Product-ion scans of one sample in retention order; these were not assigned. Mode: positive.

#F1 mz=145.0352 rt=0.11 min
+++ (above 20% of base peak): [84.9598; 122.0192]
++ (5-20%): [97.0074; 121.9661]

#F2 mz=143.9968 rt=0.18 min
+++ (above 20% of base peak): [84.9598; 120.0236; 122.0192]
++ (5-20%): [97.0076; 102.9703; 120.9812; 121.9662]
+ (below 5%): [102.9482]

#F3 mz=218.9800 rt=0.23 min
+++ (above 20% of base peak): [218.9838]
++ (5-20%): [190.9887; 200.9730]
+ (below 5%): [84.0808; 84.9598; 116.9881; 134.9989; 153.0097; 162.9939; 172.9781; 182.9626; 191.9896; 201.9739]

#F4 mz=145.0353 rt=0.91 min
+++ (above 20% of base peak): [122.0192]
++ (5-20%): [84.9598; 97.0075; 118.0651; 121.9663]

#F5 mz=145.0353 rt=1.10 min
+++ (above 20% of base peak): [84.9598; 122.0192]
++ (5-20%): [97.0076; 102.9699; 121.9660]
+ (below 5%): [104.0088]

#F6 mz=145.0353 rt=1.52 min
+++ (above 20% of base peak): [122.0192]
++ (5-20%): [84.9598; 97.0079; 121.9659]

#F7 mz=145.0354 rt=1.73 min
+++ (above 20% of base peak): [122.0192]
++ (5-20%): [84.9598; 97.0078; 121.9661]
+ (below 5%): [102.9702; 104.0084]

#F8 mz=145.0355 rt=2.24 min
+++ (above 20% of base peak): [121.9662; 122.0193]
++ (5-20%): [84.9598; 97.0077; 128.0496]
+ (below 5%): [62.9295]

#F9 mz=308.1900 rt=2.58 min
+++ (above 20% of base peak): [190.1220; 308.1861]
++ (5-20%): [101.0598; 105.9759; 119.1092; 130.0052; 132.8563; 162.1047; 182.1177; 208.1325; 267.1571]

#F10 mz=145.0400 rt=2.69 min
+++ (above 20% of base peak): [121.9663; 122.0193]
++ (5-20%): [84.9598; 97.0078; 117.0700]
+ (below 5%): [62.9295; 91.0543; 130.0779]

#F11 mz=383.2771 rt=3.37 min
+++ (above 20% of base peak): [383.2774]
++ (5-20%): [153.0953]

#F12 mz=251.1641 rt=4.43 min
+++ (above 20% of base peak): [125.0959; 187.1481; 205.1589; 251.1625]
++ (5-20%): [81.0702; 93.0699; 107.0853; 121.1008; 131.0858; 147.1168; 149.0958; 166.1160; 209.1181; 233.1536]

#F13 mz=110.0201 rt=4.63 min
+++ (above 20% of base peak): [67.0546; 87.0041]
++ (5-20%): [77.9990; 86.0066; 96.0096]

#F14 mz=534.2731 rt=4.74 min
+++ (above 20% of base peak): [447.2420; 465.2519]
++ (5-20%): [81.9685; 99.9965; 112.0499; 146.0095; 378.6847; 448.2473; 466.2541; 493.2458; 511.2489]

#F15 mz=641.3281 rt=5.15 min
+++ (above 20% of base peak): [212.0658; 224.0659; 337.1497]
++ (5-20%): [225.0687; 315.1670; 349.1496]
+ (below 5%): [338.1534]

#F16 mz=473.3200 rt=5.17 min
+++ (above 20% of base peak): [80.9480; 449.2570; 450.2611; 473.3234]
++ (5-20%): [95.0856; 431.2461; 432.2518]
+ (below 5%): [88.0734; 147.1165; 159.1160; 175.1481]

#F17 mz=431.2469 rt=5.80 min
+++ (above 20% of base peak): [413.2367; 431.2471]
++ (5-20%): [85.9280; 281.9074; 395.2245]

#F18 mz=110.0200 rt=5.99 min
+++ (above 20% of base peak): [87.0042]
++ (5-20%): [67.0546; 77.9990; 96.0093]
+ (below 5%): [72.9375]

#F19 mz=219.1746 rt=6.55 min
+++ (above 20% of base peak): [219.1727]
++ (5-20%): [57.0704; 109.9997; 136.9636; 148.1126; 154.9742; 203.1412]
+ (below 5%): [66.8879]

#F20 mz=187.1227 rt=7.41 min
+++ (above 20% of base peak): [187.1230]
++ (5-20%): [88.0216; 122.9646]
+ (below 5%): [58.0037; 86.9016; 145.9807; 163.9884]

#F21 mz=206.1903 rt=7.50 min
+++ (above 20% of base peak): [115.9640; 133.9745; 206.1905]
++ (5-20%): [109.1011; 113.9638; 114.9661]
+ (below 5%): [80.9481; 116.0531; 131.9744]

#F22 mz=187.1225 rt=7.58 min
+++ (above 20% of base peak): [187.1229]
++ (5-20%): [88.0214; 122.9643]
+ (below 5%): [145.1006; 154.8896]

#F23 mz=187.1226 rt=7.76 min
+++ (above 20% of base peak): [187.1227]
++ (5-20%): [88.0215; 122.9643]
+ (below 5%): [146.0962]

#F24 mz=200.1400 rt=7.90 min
+++ (above 20% of base peak): [74.0966; 117.9594; 135.9699; 200.1432]
++ (5-20%): [76.9332; 90.9766; 190.0673]
+ (below 5%): [64.9777; 124.9323; 177.1188]

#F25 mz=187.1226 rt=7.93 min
+++ (above 20% of base peak): [187.1227]
++ (5-20%): [88.0217; 122.9641]
+ (below 5%): [83.0854; 145.9804; 154.9538]

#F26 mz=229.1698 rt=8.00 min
+++ (above 20% of base peak): [229.1702]
+ (below 5%): [97.0388]

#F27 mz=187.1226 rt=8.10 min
+++ (above 20% of base peak): [187.1227]
++ (5-20%): [88.0217; 122.9642]
+ (below 5%): [50.9068; 83.0853; 84.8954; 145.9803]

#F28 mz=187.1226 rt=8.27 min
+++ (above 20% of base peak): [187.1228]
++ (5-20%): [88.0217; 122.9642]
+ (below 5%): [123.9640; 145.9803; 179.0961; 179.1788; 183.9884]

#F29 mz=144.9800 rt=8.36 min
+++ (above 20% of base peak): [62.9294; 121.9661]
++ (5-20%): [103.9555]

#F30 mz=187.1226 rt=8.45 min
+++ (above 20% of base peak): [187.1226]
++ (5-20%): [88.0215; 122.9646]
+ (below 5%): [63.9278; 72.1042; 83.0855; 145.9803; 159.1033; 168.0378]

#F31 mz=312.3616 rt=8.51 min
+++ (above 20% of base peak): [312.3626]
++ (5-20%): [55.0552; 66.9143; 86.9286; 87.9774; 146.9408; 156.8535; 201.8941; 223.0444; 308.0454]

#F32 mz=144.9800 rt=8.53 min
+++ (above 20% of base peak): [62.9294; 121.9661]
++ (5-20%): [103.9556]

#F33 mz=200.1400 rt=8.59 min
+++ (above 20% of base peak): [74.0967; 117.9594; 200.1433]
++ (5-20%): [90.9767; 100.0753]
+ (below 5%): [64.9778; 93.8587; 106.0722; 135.9700; 172.0991; 186.1139]

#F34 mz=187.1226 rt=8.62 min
+++ (above 20% of base peak): [187.1227]
++ (5-20%): [88.0216; 122.9646]
+ (below 5%): [62.0248; 73.0585; 123.9640; 154.9557]

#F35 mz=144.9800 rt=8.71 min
+++ (above 20% of base peak): [62.9295; 121.9661]
++ (5-20%): [103.9556]
+ (below 5%): [144.9821]

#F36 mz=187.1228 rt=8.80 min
+++ (above 20% of base peak): [187.1225]
++ (5-20%): [88.0214]
+ (below 5%): [83.0854; 122.9644; 123.9643]

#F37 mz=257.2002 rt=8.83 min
+++ (above 20% of base peak): [257.2015]
++ (5-20%): [87.9771; 233.8996]
+ (below 5%): [85.0893; 109.9222; 115.0478]

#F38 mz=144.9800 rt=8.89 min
+++ (above 20% of base peak): [62.9294; 121.9661]
++ (5-20%): [103.9556]
+ (below 5%): [144.9821]

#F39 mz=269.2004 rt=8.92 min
+++ (above 20% of base peak): [269.2014]
++ (5-20%): [65.8860; 71.9696; 112.8907; 194.9135]

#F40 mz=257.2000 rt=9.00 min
+++ (above 20% of base peak): [257.2012]
+ (below 5%): [61.0569; 137.8689; 173.9880; 199.9243]

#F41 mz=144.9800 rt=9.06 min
+++ (above 20% of base peak): [121.9661]
++ (5-20%): [62.9294; 103.9556]
+ (below 5%): [144.9822]

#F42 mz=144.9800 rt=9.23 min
+++ (above 20% of base peak): [121.9661]
++ (5-20%): [62.9294; 103.9556]
+ (below 5%): [144.9821]

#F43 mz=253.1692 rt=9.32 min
+++ (above 20% of base peak): [253.1696]
++ (5-20%): [116.0407; 217.1948]

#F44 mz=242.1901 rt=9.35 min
+++ (above 20% of base peak): [242.1916]
+ (below 5%): [98.0185; 164.9563; 200.1463; 205.0711]

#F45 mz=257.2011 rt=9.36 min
+++ (above 20% of base peak): [257.2013]
+ (below 5%): [53.9206; 59.0147; 120.0310]

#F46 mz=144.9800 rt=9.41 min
+++ (above 20% of base peak): [62.9295; 121.9661]
++ (5-20%): [103.9556]

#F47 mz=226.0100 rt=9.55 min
+++ (above 20% of base peak): [69.0701; 91.0540; 141.1026; 183.8368; 184.8010; 220.1238]

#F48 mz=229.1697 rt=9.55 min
+++ (above 20% of base peak): [229.1698]
+ (below 5%): [162.0141]

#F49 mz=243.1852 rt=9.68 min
+++ (above 20% of base peak): [243.1854]
++ (5-20%): [133.9749; 233.9002]
+ (below 5%): [54.0407; 57.9722; 115.9634; 132.8880; 224.8141]

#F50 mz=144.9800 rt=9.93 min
+++ (above 20% of base peak): [62.9294; 121.9661]
++ (5-20%): [103.9557; 144.9822]

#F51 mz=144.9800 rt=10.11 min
+++ (above 20% of base peak): [121.9661]
++ (5-20%): [62.9295; 103.9555]
+ (below 5%): [144.9822]

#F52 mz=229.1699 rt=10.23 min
+++ (above 20% of base peak): [229.1699]
+ (below 5%): [101.0447; 107.9202]

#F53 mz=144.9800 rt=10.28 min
+++ (above 20% of base peak): [121.9662]
++ (5-20%): [62.9295; 103.9556; 144.9819]

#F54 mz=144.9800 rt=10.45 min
+++ (above 20% of base peak): [121.9661]
++ (5-20%): [62.9294; 103.9555]

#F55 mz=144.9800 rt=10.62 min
+++ (above 20% of base peak): [62.9294; 121.9661]
++ (5-20%): [103.9556]

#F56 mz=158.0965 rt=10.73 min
+++ (above 20% of base peak): [158.0966]
++ (5-20%): [90.9765]
+ (below 5%): [72.9786; 101.8952; 117.9595]

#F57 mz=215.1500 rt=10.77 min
+++ (above 20% of base peak): [87.9770; 173.9889; 215.1540]
++ (5-20%): [193.9521]
+ (below 5%): [57.0703; 61.9725; 104.9383]

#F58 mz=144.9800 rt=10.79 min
+++ (above 20% of base peak): [62.9295; 121.9662]
++ (5-20%): [103.9556]
+ (below 5%): [144.9821]

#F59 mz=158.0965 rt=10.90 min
+++ (above 20% of base peak): [90.9766; 158.0965]
+ (below 5%): [102.0916; 117.9593]

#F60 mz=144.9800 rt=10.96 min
+++ (above 20% of base peak): [121.9662]
++ (5-20%): [62.9295; 103.9556]
+ (below 5%): [144.9822]

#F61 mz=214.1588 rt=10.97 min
+++ (above 20% of base peak): [87.9769; 173.9888; 214.1586]
++ (5-20%): [55.9957; 77.0112; 94.1067; 126.0646]

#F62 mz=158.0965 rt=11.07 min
+++ (above 20% of base peak): [90.9767; 158.0965]
+ (below 5%): [102.0918; 117.9600; 123.8300; 142.1514]

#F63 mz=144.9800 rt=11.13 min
+++ (above 20% of base peak): [121.9661]
++ (5-20%): [62.9294; 103.9555]
+ (below 5%): [144.9819]

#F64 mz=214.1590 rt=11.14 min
+++ (above 20% of base peak): [87.9770; 173.9890; 214.1599]
++ (5-20%): [87.9850; 101.1385]

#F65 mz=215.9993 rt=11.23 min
+++ (above 20% of base peak): [87.9771; 173.9890]

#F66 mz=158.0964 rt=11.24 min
+++ (above 20% of base peak): [90.9766; 158.0964]
+ (below 5%): [55.9559; 102.0913]

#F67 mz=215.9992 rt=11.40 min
+++ (above 20% of base peak): [87.9771; 173.9883]
++ (5-20%): [58.0401; 117.8825; 157.0272]

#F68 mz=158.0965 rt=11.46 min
+++ (above 20% of base peak): [90.9767; 158.0965]
+ (below 5%): [56.9055; 102.0913; 110.8417; 114.1378; 117.9597; 150.0582]

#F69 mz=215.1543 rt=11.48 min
+++ (above 20% of base peak): [87.9771; 173.9885; 215.1541]
++ (5-20%): [74.0966; 94.0425; 123.0567; 137.8207]

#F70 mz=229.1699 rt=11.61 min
+++ (above 20% of base peak): [229.1699]
++ (5-20%): [102.9693; 127.1254]

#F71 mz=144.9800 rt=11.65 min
+++ (above 20% of base peak): [121.9661]
++ (5-20%): [62.9294; 103.9555]

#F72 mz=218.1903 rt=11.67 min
+++ (above 20% of base peak): [217.1046; 218.1085; 218.1908]
++ (5-20%): [217.1714]

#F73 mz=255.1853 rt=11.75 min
+++ (above 20% of base peak): [255.1858]
+ (below 5%): [138.1527]

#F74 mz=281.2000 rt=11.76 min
+++ (above 20% of base peak): [281.2018]
++ (5-20%): [50.0306; 64.9044; 87.9770; 278.0480]

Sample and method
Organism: Rattus
Mass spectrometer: Q Exactive
Preparation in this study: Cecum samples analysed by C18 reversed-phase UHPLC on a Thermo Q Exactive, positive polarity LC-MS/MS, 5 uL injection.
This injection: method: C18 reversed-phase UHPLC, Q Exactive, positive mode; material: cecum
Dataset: SEED - Rat Cecum
Keywords: SEED, CMI, rat, cecum
MassIVE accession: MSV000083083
